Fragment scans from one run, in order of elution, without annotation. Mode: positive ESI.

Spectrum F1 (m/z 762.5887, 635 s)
# peak_mz,Relative
762.5789,1000
606.4852,290
101.0693,196
650.4610,117
651.4618,112
269.0263,109
261.1307,108
380.2170,98
494.3378,98
481.2644,95
161.1334,91
172.1056,86
758.7534,83
662.5220,81
164.0097,80
218.0316,79
495.3408,79
189.1269,78

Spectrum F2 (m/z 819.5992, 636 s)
# peak_mz,Relative
819.5912,1000
707.4592,145
817.5519,115
708.4648,78
817.6063,70
117.0930,66
270.9831,61
414.2175,61
763.5250,55
551.4041,55
709.4647,54
705.4425,50
593.3361,49
473.2886,46
201.0172,44
817.4877,43
327.1170,42
595.3408,42

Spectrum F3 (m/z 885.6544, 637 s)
# peak_mz,Relative
885.6464,1000
277.0039,185
651.0156,162
579.2179,141
107.9658,139
822.1663,136
304.8980,126
226.9485,123
655.2119,121
773.5222,121
449.2981,120
537.2465,113
672.6476,111
720.6836,111
323.2136,108
883.7424,108
215.1765,105
503.3106,105

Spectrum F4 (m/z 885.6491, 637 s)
# peak_mz,Relative
885.6524,1000
304.2337,209
819.6054,205
334.1596,193
285.1519,180
659.4794,151
283.0119,139
135.9849,137
221.1140,133
147.0433,126
555.5828,126
207.0982,122
774.5043,118
883.6191,116
369.1154,114
560.2891,114
715.5994,108
639.0195,97

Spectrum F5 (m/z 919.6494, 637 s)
# peak_mz,Relative
919.6417,1000
917.6221,372
860.6368,235
640.2734,226
247.1123,215
915.6556,200
578.2986,193
808.4963,191
917.1753,183
311.1094,176
329.1223,172
859.6426,169
309.0953,165
144.0783,156
476.2598,150
851.4717,150
916.6619,148
477.2599,144

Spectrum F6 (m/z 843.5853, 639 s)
# peak_mz,Relative
843.5796,1000
173.1520,350
115.1159,243
783.1651,235
681.4921,187
158.9879,157
369.1524,157
683.6471,155
781.7392,153
474.2878,151
765.6187,151
115.9633,149
224.9678,149
225.0326,149
175.1302,143
642.4043,143
773.9774,141
426.1488,136

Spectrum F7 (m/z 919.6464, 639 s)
# peak_mz,Relative
919.6586,1000
917.6296,334
275.0960,169
311.0883,145
783.0339,135
916.6516,133
747.5131,127
458.2662,125
158.9658,122
349.1570,118
917.2200,116
213.1379,115
915.6528,107
309.0949,104
241.1858,101
638.2676,100
839.9703,96
361.2438,92

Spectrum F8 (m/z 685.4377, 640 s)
# peak_mz,Relative
685.4370,1000
615.4918,421
616.4998,321
671.0881,103
409.7637,75
200.9903,66
169.0301,62
181.0539,62
559.5194,62
457.2793,56
621.3138,55
351.0368,53
485.0440,51
329.0374,51
177.1528,49
317.2025,49
266.9969,47
607.3733,47

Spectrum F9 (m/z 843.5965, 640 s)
# peak_mz,Relative
843.5925,1000
630.4405,208
173.1532,190
664.6321,187
677.0544,166
802.2713,162
824.1928,133
180.1120,131
281.9034,116
226.9644,107
840.7834,105
261.0739,103
289.2445,103
360.0483,103
664.8174,103
767.6168,103
615.4857,101
683.6334,99

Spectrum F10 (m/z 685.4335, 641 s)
# peak_mz,Relative
685.4373,1000
615.4969,770
616.4940,352
617.5132,128
121.1031,110
348.1404,104
682.2941,94
447.2132,93
683.4712,93
385.2636,89
363.2576,86
120.9681,73
335.2344,69
496.3689,68
632.7464,66
157.1073,64
636.1943,64
505.3254,63

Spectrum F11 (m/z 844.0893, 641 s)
# peak_mz,Relative
844.0863,1000
664.6041,281
231.2079,181
646.3781,159
840.9451,159
315.1995,157
841.2530,156
709.5089,154
779.0107,140
355.1271,136
765.3407,136
537.2377,134
841.6185,132
676.1072,130
117.9584,128
340.2910,128
841.5656,128
641.5245,126

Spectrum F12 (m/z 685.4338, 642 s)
# peak_mz,Relative
685.4300,1000
616.5031,223
359.2197,131
617.4805,127
525.3478,123
467.8097,121
627.5388,116
295.1551,114
348.1319,114
682.2341,113
397.3481,85
654.3915,85
538.3671,79
180.0110,76
370.2057,73
615.4761,69
547.2642,65
683.5080,65

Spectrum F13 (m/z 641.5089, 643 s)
# peak_mz,Relative
641.5135,1000
117.9621,163
359.2526,98
334.0528,76
581.1332,60
187.1217,57
149.0504,56
164.0766,56
313.9171,55
339.2876,50
176.1124,35

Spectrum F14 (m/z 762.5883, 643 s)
# peak_mz,Relative
762.5873,1000
650.4520,254
494.3535,160
651.4623,124
606.4784,104
262.1450,90
495.3611,74
102.1263,70
538.3448,69
492.3298,64
309.1617,60
184.1034,59
334.1235,58
408.2169,56
691.6414,51
428.2386,50
336.2236,50
530.3688,49

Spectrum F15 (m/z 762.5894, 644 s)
# peak_mz,Relative
762.5891,1000
650.4598,265
606.4700,152
494.3519,149
607.4735,120
336.2218,100
318.2053,99
362.1854,92
758.5067,89
760.5646,88
306.1389,81
198.0774,77
538.3344,73
605.4515,72
279.1698,69
474.3288,69
436.2741,67
290.1365,65

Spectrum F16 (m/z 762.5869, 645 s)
# peak_mz,Relative
762.5886,1000
650.4584,252
651.4636,249
494.3376,159
288.1220,140
380.2038,109
418.2571,95
520.3352,92
262.1294,88
492.3405,81
604.4442,79
307.1261,66
652.4558,66
219.1288,64
411.2781,62
606.4819,61
493.3176,61
172.1335,60

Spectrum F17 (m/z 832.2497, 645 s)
# peak_mz,Relative
355.0680,1000
415.0264,396
299.0560,382
149.0439,345
430.0797,242
239.0974,240
357.0641,233
281.0483,222
285.0287,191
221.0859,190
267.0837,190
185.0786,182
344.9762,178
225.0346,174
341.0147,149
289.0065,147
299.1328,141
296.1107,140

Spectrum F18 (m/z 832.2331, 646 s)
# peak_mz,Relative
721.4856,1000
356.0658,992
773.5978,940
285.1025,924
355.0673,902
281.0531,865
257.1524,789
300.0641,789
534.3131,729
299.0638,722
223.0753,692
265.1679,677
239.0912,669
492.3630,661
675.4741,661
301.2006,639
297.1787,601
464.2903,601

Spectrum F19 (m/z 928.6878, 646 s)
# peak_mz,Relative
928.6908,1000
925.5464,248
823.9568,194
628.2796,157
599.2534,139
629.0962,114
528.2128,110
926.5233,110
533.2750,109
355.0772,107
305.1090,105
926.5602,103
485.2102,99
814.5591,99
539.2423,96
863.5056,96
926.6539,94
867.6500,90

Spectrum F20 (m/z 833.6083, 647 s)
# peak_mz,Relative
833.6153,1000
831.5958,562
355.0776,415
267.0847,255
281.0532,200
285.1005,193
268.0963,181
343.2332,133
359.0544,131
223.1655,128
207.0359,116
553.4194,115
773.6264,115
221.0884,112
491.3992,101
373.0815,99
299.0562,96
260.9540,88

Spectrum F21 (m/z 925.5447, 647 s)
# peak_mz,Relative
923.6370,1000
527.2119,847
496.2399,735
922.0155,612
553.2563,600
261.1284,582
628.2715,565
868.6675,559
293.1080,535
303.1101,512
351.9931,512
923.1393,512
907.5235,506
923.7778,506
414.9779,500
551.4705,500
869.6827,488
854.7358,476

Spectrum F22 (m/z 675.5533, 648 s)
# peak_mz,Relative
675.5522,1000
589.0281,186
190.9026,166
238.1254,141
119.9944,133
162.0549,125
541.4133,104
158.9653,101
300.2872,101
449.3490,92
335.1701,89
627.4077,89
547.0098,87
673.2388,87
671.6427,81
515.3206,79
497.4182,75
673.4809,70

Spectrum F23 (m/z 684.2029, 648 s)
# peak_mz,Relative
359.0286,1000
341.0169,956
429.0872,804
355.0699,689
221.0823,652
239.0917,591
207.0311,519
225.0428,437
400.9857,369
147.0648,259
299.0673,234
361.0251,223
430.0937,220
149.0458,210
285.0064,204
360.0212,201
223.0587,194
356.0723,185

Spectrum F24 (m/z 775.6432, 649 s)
# peak_mz,Relative
775.6418,1000
115.9597,68
771.6121,68
175.1484,65
568.9969,64
755.0342,63
533.3392,53
672.4855,53
641.4990,45
157.0217,43
707.2629,41
283.1173,39
469.4002,39
585.4517,39
733.4720,39
365.1940,38
437.0891,38
477.0144,37

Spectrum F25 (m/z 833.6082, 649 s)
# peak_mz,Relative
833.6174,1000
831.6129,336
267.0909,243
285.0966,140
719.4683,127
299.0623,122
773.5747,108
130.9977,92
721.4954,87
774.5847,84
268.0711,76
225.0626,75
797.6815,75
797.6111,69
249.0992,68
265.0839,66
222.0887,66
365.1842,62

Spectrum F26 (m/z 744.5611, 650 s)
# peak_mz,Relative
676.5844,1000
677.6051,403
360.2509,245
742.4937,209
721.0133,190
235.0813,186
326.2678,175
678.5978,173
676.5121,158
573.5039,154
520.3342,151
451.3505,143
513.3510,143
705.5115,141
202.9539,136
456.3455,136
688.6056,132
457.3607,128

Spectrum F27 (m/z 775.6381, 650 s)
# peak_mz,Relative
775.6461,1000
641.5028,52
469.1062,48
204.1118,47
359.2296,45
221.0810,44
356.0755,41
113.0951,40
507.3245,39
715.6457,39
690.5283,38
205.1831,36
469.9394,36
534.2532,35
337.1696,34
291.1594,34
446.3364,34
667.5261,33

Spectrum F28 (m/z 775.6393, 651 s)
# peak_mz,Relative
775.6396,1000
115.1522,102
423.1141,78
542.2368,76
494.2944,70
115.9659,67
433.2641,67
771.5654,65
305.1543,60
492.9065,60
641.5479,60
400.3239,57
773.6108,56
450.3050,55
127.0873,53
312.1178,51
577.4120,50
176.0656,49

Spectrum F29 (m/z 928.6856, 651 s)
# peak_mz,Relative
928.6830,1000
539.2492,146
538.2632,132
926.5446,130
925.6085,118
628.2448,116
223.0904,113
105.0570,110
845.0406,109
861.4878,106
863.6635,106
673.3995,103
868.6732,102
708.0607,98
926.6732,98
571.2362,96
622.2415,95
307.1896,94

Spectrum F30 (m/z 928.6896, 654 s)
# peak_mz,Relative
928.6839,1000
683.2968,355
684.2866,252
756.5563,190
587.2259,187
757.5425,172
869.6838,166
507.9963,148
631.2308,143
207.2036,141
598.2483,141
614.2770,138
729.6064,136
816.6486,125
658.2649,122
644.4058,117
540.2339,115
908.5175,115

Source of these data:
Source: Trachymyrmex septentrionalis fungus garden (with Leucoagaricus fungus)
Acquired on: maXis
This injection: latitude and longitude as deposited: 30.48 N, 84.38 W; health: healthy; extract: dichloromethane-methanol 2:1; material: fungus garden; setting: Florida (colony collection site); method: UPLC C18 reversed phase, maXis Q-TOF, ESI positive
Dataset: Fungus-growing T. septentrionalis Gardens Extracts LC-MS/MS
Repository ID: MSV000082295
